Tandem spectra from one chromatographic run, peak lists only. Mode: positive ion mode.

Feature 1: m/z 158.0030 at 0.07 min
#mz | I(rel)
78.9972 | 86
97.0077 | 361
106.9920 | 463
125.0026 | 999

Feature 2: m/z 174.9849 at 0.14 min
#mz | I(rel)
84.9598 | 103
92.9498 | 31
97.0077 | 149
106.9921 | 280
125.0026 | 727
132.9030 | 31
148.0185 | 34
154.9575 | 48
156.9745 | 74
158.0031 | 191
161.9584 | 35
163.9628 | 197
172.9681 | 82
174.9851 | 999

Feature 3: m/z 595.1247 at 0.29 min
#mz | I(rel)
120.9663 | 128
132.9663 | 52
150.9770 | 172
241.0088 | 177
283.0060 | 55
301.0169 | 84
365.1059 | 454
511.1638 | 999
512.1671 | 100
527.1380 | 146

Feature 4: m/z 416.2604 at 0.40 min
#mz | I(rel)
86.0965 | 89
172.0819 | 53
257.1709 | 41
285.1295 | 78
285.1655 | 248
303.1759 | 999
304.1779 | 104
321.1866 | 48

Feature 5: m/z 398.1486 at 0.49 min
#mz | I(rel)
56.9652 | 44
100.9910 | 49
118.0321 | 50
119.0016 | 108
120.0808 | 96
145.0172 | 72
147.0587 | 389
149.0744 | 77
151.9834 | 70
163.0278 | 417
166.0864 | 50
181.0376 | 74
189.0434 | 214
207.0541 | 479
210.0505 | 48
233.0697 | 999
234.0579 | 73
251.0800 | 584
252.0692 | 43
268.0782 | 379
353.1353 | 77
371.1456 | 128
380.1311 | 94
398.1487 | 249

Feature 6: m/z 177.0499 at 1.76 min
#mz | I(rel)
56.9653 | 269
62.9821 | 52
69.0703 | 44
84.9598 | 908
89.0598 | 110
97.9781 | 51
102.0373 | 161
102.9703 | 201
106.9834 | 182
106.9919 | 59
108.0151 | 88
113.9637 | 59
115.9888 | 75
117.0203 | 103
120.9811 | 75
125.0027 | 199
128.9507 | 77
130.0563 | 89
131.0192 | 102
146.0063 | 73
146.9616 | 63
149.0125 | 107
154.0353 | 147
155.0122 | 252
164.0176 | 846
172.9527 | 99
173.0229 | 89
177.0500 | 999

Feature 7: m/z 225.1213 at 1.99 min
#mz | I(rel)
84.9599 | 63
174.9851 | 105
184.9695 | 999
207.9856 | 94
225.1234 | 589

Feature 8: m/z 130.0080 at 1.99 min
#mz | I(rel)
56.0500 | 91
56.9653 | 71
60.9581 | 76
78.9972 | 120
84.9599 | 60
87.0042 | 245
88.9527 | 991
97.0077 | 999
106.9632 | 227
113.9637 | 83
120.0237 | 279
124.9738 | 96

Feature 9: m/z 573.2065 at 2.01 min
#mz | I(rel)
163.0265 | 47
189.0438 | 71
207.0543 | 212
233.0697 | 465
251.0800 | 223
277.0948 | 270
279.0383 | 103
321.1216 | 275
365.1486 | 690
527.2003 | 999
528.2004 | 110

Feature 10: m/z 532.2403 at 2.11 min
#mz | I(rel)
393.2099 | 999
394.2132 | 82
423.2206 | 153
487.1820 | 457

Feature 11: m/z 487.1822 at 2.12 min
#mz | I(rel)
393.2099 | 999
394.2130 | 80
423.2202 | 146
428.8537 | 162
446.8635 | 65
487.1828 | 166

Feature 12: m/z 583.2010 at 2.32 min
#mz | I(rel)
146.0692 | 88
279.0906 | 101
301.0724 | 656
302.0753 | 695
303.0690 | 999
304.0718 | 606
305.0718 | 98
323.0554 | 47
583.2015 | 484

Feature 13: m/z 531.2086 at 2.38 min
#mz | I(rel)
253.1412 | 44
393.2099 | 47
437.2361 | 999
438.2394 | 92
467.2468 | 133
531.2089 | 155

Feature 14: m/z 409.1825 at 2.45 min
#mz | I(rel)
100.9912 | 6
123.0233 | 9
137.0392 | 6
145.0173 | 14
149.0389 | 7
163.0279 | 46
181.0389 | 6
189.0435 | 45
193.0652 | 36
207.0556 | 67
233.0701 | 147
251.0802 | 70
259.0850 | 25
277.0957 | 87
278.0975 | 6
303.1110 | 16
321.1219 | 37
350.1871 | 21
351.1896 | 8
365.1487 | 56
409.1812 | 999

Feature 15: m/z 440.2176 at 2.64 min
#mz | I(rel)
121.0077 | 144
123.0233 | 202
131.0283 | 50
137.0389 | 79
147.0233 | 123
149.0390 | 228
193.0652 | 999
194.0685 | 116
219.0811 | 98
263.1069 | 222
264.1104 | 46
307.1328 | 95

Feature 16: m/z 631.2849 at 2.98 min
#mz | I(rel)
145.0173 | 80
163.0279 | 236
189.0435 | 230
207.0542 | 490
233.0698 | 770
251.0802 | 370
259.0855 | 74
277.0957 | 607
303.1107 | 96
321.1221 | 220
347.1383 | 86
365.1488 | 105
391.1640 | 76
409.1751 | 49
541.2530 | 74
585.2802 | 999
586.2836 | 125

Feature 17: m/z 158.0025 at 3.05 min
#mz | I(rel)
78.9972 | 65
97.0076 | 377
106.9920 | 400
125.0025 | 999

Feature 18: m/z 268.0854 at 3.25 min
#mz | I(rel)
171.0329 | 53
189.0434 | 46
209.0485 | 58
227.0592 | 463
245.0696 | 999
263.0800 | 453

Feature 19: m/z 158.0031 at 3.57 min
#mz | I(rel)
78.9972 | 110
97.0077 | 365
106.9920 | 545
125.0026 | 999

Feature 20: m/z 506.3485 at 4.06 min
#mz | I(rel)
71.0495 | 75
73.0287 | 141
81.0701 | 175
87.0442 | 159
89.0598 | 788
90.0551 | 136
93.0700 | 78
95.0856 | 99
99.0806 | 94
102.0552 | 74
102.0676 | 64
109.1014 | 70
111.0807 | 76
116.0707 | 197
133.0861 | 377
158.0814 | 85
172.0967 | 84
177.1124 | 155
237.1644 | 70
251.1798 | 68
345.2577 | 97
363.2699 | 97
424.3204 | 84
442.3311 | 183
470.3287 | 147
488.3376 | 676
489.3410 | 95
506.3511 | 999

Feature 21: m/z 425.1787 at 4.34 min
#mz | I(rel)
89.0619 | 55
93.0721 | 50
105.0722 | 50
107.0879 | 42
119.0879 | 42
121.0778 | 71
121.1036 | 67
135.1194 | 41
137.0860 | 58
145.1037 | 118
163.1142 | 278
181.1221 | 35
215.1281 | 36
223.1331 | 140
241.1755 | 33
245.1152 | 48
283.1532 | 59
305.1358 | 571
305.1717 | 56
306.1385 | 42
365.1566 | 792
365.1945 | 89
366.1599 | 83
425.1748 | 999

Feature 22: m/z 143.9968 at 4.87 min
#mz | I(rel)
56.9652 | 117
70.0128 | 164
79.0180 | 999
84.9598 | 732
88.0232 | 426
102.9702 | 166
120.0236 | 125
120.9808 | 73
121.9661 | 133
122.0192 | 59

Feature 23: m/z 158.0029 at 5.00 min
#mz | I(rel)
78.9972 | 65
97.0076 | 362
106.9920 | 409
125.0026 | 999

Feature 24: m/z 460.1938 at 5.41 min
#mz | I(rel)
373.1355 | 184
391.1463 | 999
392.1494 | 93
396.1515 | 53
409.1567 | 94
414.1622 | 161

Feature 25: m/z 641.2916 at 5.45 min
#mz | I(rel)
89.0597 | 52
163.0278 | 57
189.0432 | 51
207.0540 | 102
233.0696 | 130
251.0800 | 65
343.1317 | 999
344.1351 | 76
373.2263 | 45
417.2527 | 51
461.2791 | 163

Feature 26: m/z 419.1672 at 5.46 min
#mz | I(rel)
337.1119 | 76
355.1247 | 45
364.1306 | 103
373.1358 | 636
374.1380 | 50
391.1463 | 999
392.1494 | 87
409.1568 | 90

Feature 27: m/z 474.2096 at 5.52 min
#mz | I(rel)
351.1278 | 47
369.1397 | 52
387.1513 | 402
405.1620 | 999
406.1651 | 78
410.1669 | 58
423.1723 | 99
428.1777 | 157

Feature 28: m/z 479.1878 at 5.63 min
#mz | I(rel)
95.0856 | 41
165.0910 | 54
203.1797 | 46
351.1277 | 47
387.1513 | 291
391.1443 | 72
405.1620 | 999
406.1648 | 80
409.1553 | 252
410.1607 | 148
423.1725 | 125
428.1773 | 148

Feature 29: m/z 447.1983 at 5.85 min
#mz | I(rel)
249.1850 | 50
365.1440 | 82
383.1564 | 121
392.1619 | 83
401.1674 | 837
401.6693 | 49
402.1707 | 73
419.1778 | 999
420.1811 | 86
437.1883 | 102
442.1939 | 42

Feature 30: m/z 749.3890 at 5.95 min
#mz | I(rel)
89.0597 | 84
133.0857 | 44
199.1692 | 231
200.1725 | 83
232.9791 | 55
250.9893 | 72
383.1555 | 41
401.1666 | 344
419.1773 | 999
420.1803 | 78
437.1880 | 136
611.3788 | 72
629.3904 | 130

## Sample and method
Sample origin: Homo sapiens
MS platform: Q Exactive
Study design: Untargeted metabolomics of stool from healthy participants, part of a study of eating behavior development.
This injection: material: stool; extract: ethanol-water (9:1); method: C18 RP-UHPLC, Q Exactive, positive mode; clinical group: healthy
Study: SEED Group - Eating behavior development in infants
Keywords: Metabolomics
